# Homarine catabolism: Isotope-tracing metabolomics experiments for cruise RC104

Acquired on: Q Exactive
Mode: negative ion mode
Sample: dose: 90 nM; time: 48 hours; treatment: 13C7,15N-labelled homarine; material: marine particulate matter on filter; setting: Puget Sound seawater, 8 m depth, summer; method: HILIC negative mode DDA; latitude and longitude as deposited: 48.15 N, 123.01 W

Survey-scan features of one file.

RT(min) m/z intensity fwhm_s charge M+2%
0.06 94.964 5.3e4 6 - -
0.06 252.930 2.0e4 18 - -
0.13 94.964 8.5e4 8 - -
0.15 66.008 3.3e4 11 - -
0.17 169.928 5.1e4 37 - -
0.17 113.034 1.4e4 24 - -
0.19 141.000 7.8e4 74 - -
0.19 167.952 1.6e4 21 - -
0.21 96.934 2.1e4 26 - -
0.21 114.900 1.6e4 21 - -
0.21 143.914 1.4e4 20 - -
0.21 98.932 1.3e4 14 - -
0.24 61.002 1.6e4 19 - -
0.26 94.964 5.0e4 10 - -
0.28 190.894 1.7e4 34 - -
0.28 62.984 1.2e4 14 - -
0.30 61.017 8.2e4 13 - -
0.30 212.236 2.6e4 28 - -
0.30 107.037 1.3e4 6 - -
0.32 312.011 1.3e4 11 - -
0.34 273.917 1.9e4 45 - -
0.34 61.002 1.4e4 21 - -
0.36 61.115 8.0e4 7 - -
0.38 212.874 4.1e4 12 - -
0.40 61.036 2.8e4 46 - -
0.40 250.036 1.4e4 31 - -
0.43 130.930 1.2e4 13 - -
0.47 105.935 3.5e4 36 - -
0.47 94.964 3.2e4 14 - -
0.47 212.123 1.9e4 47 - -
0.50 212.024 1.5e4 29 - -
0.50 96.961 1.4e4 27 - -
0.51 211.279 4.2e4 5 - -
0.51 111.055 4.2e4 22 - -
0.51 136.050 4.1e4 7 - -
0.51 211.066 1.4e4 9 - -
0.53 61.115 7.9e4 12 - -
0.56 61.026 1.5e4 10 - -
0.58 211.911 4.0e4 5 - -
0.58 156.995 1.3e4 14 - -
0.60 121.051 4.5e4 19 - -
0.62 355.187 1.6e4 87 - -
0.62 312.011 1.4e4 30 - -
0.65 156.056 1.4e4 21 - -
0.67 156.942 1.5e4 34 - -
0.69 244.905 3.9e4 74 - -
0.69 61.998 2.7e4 25 - -
0.69 95.984 1.7e4 6 - -
0.73 130.040 6.3e4 11 - -
0.73 204.912 5.4e4 97 - -
0.73 212.132 2.9e4 8 - -
0.73 121.039 1.9e4 17 - -
0.73 198.078 1.2e4 17 - -
0.75 310.877 3.6e4 26 - -
0.75 134.864 1.3e4 6 - -
0.77 61.115 9.8e4 13 - -
0.77 61.017 6.3e4 6 - -
0.77 211.279 5.1e4 8 - -
0.77 121.028 2.0e4 12 - -
0.77 250.036 1.4e4 5 - -
0.82 350.869 2.5e4 64 - -
0.84 96.987 1.4e4 46 - -
0.86 61.002 1.8e4 25 - -
0.86 145.969 1.5e4 62 - -
0.86 379.881 1.4e4 31 - -
0.89 268.924 1.5e4 46 - -
0.90 212.025 1.9e4 30 - -
0.92 212.874 5.3e4 15 - -
0.92 182.930 1.8e4 41 - -
0.97 115.005 1.6e4 21 - -
0.97 157.011 1.3e4 44 - -
0.99 416.841 2.3e4 59 - -
1.01 160.948 3.1e4 91 - -
1.04 61.017 6.3e4 14 - -
1.04 212.124 1.5e4 6 - -
1.06 61.115 7.6e4 16 - -
1.06 246.929 1.3e4 23 - -
1.10 400.867 3.5e4 61 - -
1.10 178.933 1.6e4 53 - -
1.12 212.019 2.5e4 9 - -
1.14 144.974 9.2e4 284 - -
1.14 313.909 1.6e4 33 - -
1.14 211.066 1.4e4 38 - -
1.16 61.017 9.1e4 15 - -
1.16 194.905 2.0e4 39 - -
1.16 113.034 1.6e4 25 - -
1.16 116.024 1.4e4 25 - -
1.18 236.124 1.8e4 79 - -
1.18 61.003 1.7e4 45 - -
1.21 92.024 1.0e5 5 - -
1.21 145.051 7.3e4 8 - -
1.21 134.035 5.5e4 9 - -
1.21 111.055 4.9e4 7 - -
1.21 334.896 4.4e4 51 - -
1.21 130.040 4.3e4 8 - -
1.21 133.051 4.2e4 9 - -
1.21 118.040 3.3e4 8 - -
1.21 171.067 3.2e4 7 - -
1.21 138.066 3.0e4 8 - -
1.21 163.061 3.0e4 8 - -
1.21 108.055 2.3e4 9 - -
1.21 146.071 2.1e4 9 - -
1.21 173.082 2.1e4 9 - -
1.21 66.008 1.9e4 40 - -
1.21 177.077 1.7e4 10 - -
1.21 84.027 1.5e4 12 - -
1.21 135.066 1.5e4 8 - -
1.21 175.062 1.4e4 28 - -
1.21 125.071 1.3e4 17 - -
1.21 119.060 1.2e4 8 - -
1.23 294.903 8.4e4 72 - -
1.23 121.051 4.2e4 22 - -
1.23 159.066 3.2e4 11 - -
1.23 157.051 3.2e4 8 - -
1.23 147.066 3.2e4 8 - -
1.23 186.077 2.5e4 37 - -
1.23 246.929 1.3e4 20 - -
1.25 61.115 4.4e4 6 - -
1.25 116.958 3.0e4 97 - -
1.25 506.831 1.5e4 29 - -
1.25 440.860 1.4e4 25 - -
1.25 128.034 1.2e4 29 - -
1.28 312.011 1.9e4 22 - -
1.28 250.036 1.5e4 22 - -
1.30 415.057 1.3e4 19 - -
1.32 211.279 3.4e4 9 - -
1.32 265.147 2.1e4 22 - -
1.32 297.152 2.1e4 31 - -
1.32 352.048 1.8e4 10 - -
1.34 365.060 4.6e4 15 - -
1.36 166.956 7.4e4 137 - -
1.36 315.063 6.6e4 10 - -
1.36 287.032 5.4e4 10 - -
1.36 401.027 1.9e4 14 - -
1.36 417.022 1.8e4 21 - -
1.36 337.015 1.7e4 12 - -
1.38 301.047 9.6e4 14 1 -
1.38 212.017 3.6e4 41 - -
1.38 268.983 1.5e4 13 - -
1.40 61.016 5.9e4 7 - -
1.40 353.009 3.7e4 13 - -
1.40 236.096 2.7e4 12 - -
1.40 381.055 1.5e4 11 - -
1.40 241.144 1.5e4 9 - -
1.43 68.013 3.6e4 10 - -
1.43 76.987 2.5e4 12 - -
1.43 289.180 2.0e4 21 - -
1.43 108.019 1.9e4 19 - -
1.43 145.982 1.5e4 48 - -
1.45 237.035 8.6e4 12 - -
1.45 195.069 2.3e4 8 - -
1.45 139.016 1.9e4 5 - -
1.47 61.115 8.1e4 15 - -
1.47 141.000 6.3e4 15 - -
1.47 211.278 4.2e4 15 - -
1.47 207.066 2.2e4 16 - -
1.47 273.002 1.8e4 5 - -
1.47 401.087 1.7e4 13 - -
1.47 115.050 1.4e4 16 - -
1.47 157.010 1.2e4 13 - -
1.49 263.165 8.1e4 16 1 -
1.49 162.981 3.2e4 13 - -
1.49 95.984 1.6e4 26 - -
1.49 160.953 1.6e4 34 - -
1.49 149.046 1.5e4 9 - -
1.49 261.149 1.4e4 25 - -
1.49 269.139 1.4e4 10 - -
1.51 61.017 8.7e4 12 - -
1.51 265.181 1.8e4 8 - -
1.51 283.191 1.7e4 20 - -
1.51 118.991 1.4e4 12 - -
1.51 119.010 1.2e4 16 - -
1.53 303.160 1.8e4 16 - -
1.53 185.154 1.4e4 29 - -
1.53 113.034 1.3e4 23 - -
1.53 157.011 1.3e4 8 - -
1.55 333.207 3.0e4 16 - -
1.55 227.037 1.9e4 11 - -
1.55 212.123 1.8e4 69 - -
1.58 249.032 4.5e4 9 - -
1.58 225.112 3.6e4 19 - -
1.58 212.132 3.0e4 13 - -
1.58 288.997 2.9e4 27 - -
1.58 165.091 2.6e4 30 - -
1.58 449.202 2.4e4 13 - -
1.58 221.081 1.9e4 40 - -
1.58 337.330 1.2e4 67 - -
1.60 305.175 6.4e4 21 1 -
1.60 173.117 6.3e4 15 - -
1.60 171.138 5.8e4 28 - -
1.60 212.018 3.4e4 23 - -
1.60 209.094 2.1e4 12 - -
1.60 173.004 1.7e4 13 - -
1.62 347.186 2.5e4 17 - -
1.62 199.043 2.4e4 6 - -
1.62 427.091 2.0e4 12 - -
1.62 235.133 1.8e4 23 - -
1.65 165.040 7.1e4 19 - -
1.65 307.191 4.5e4 18 - -
1.65 349.201 4.3e4 25 1 -
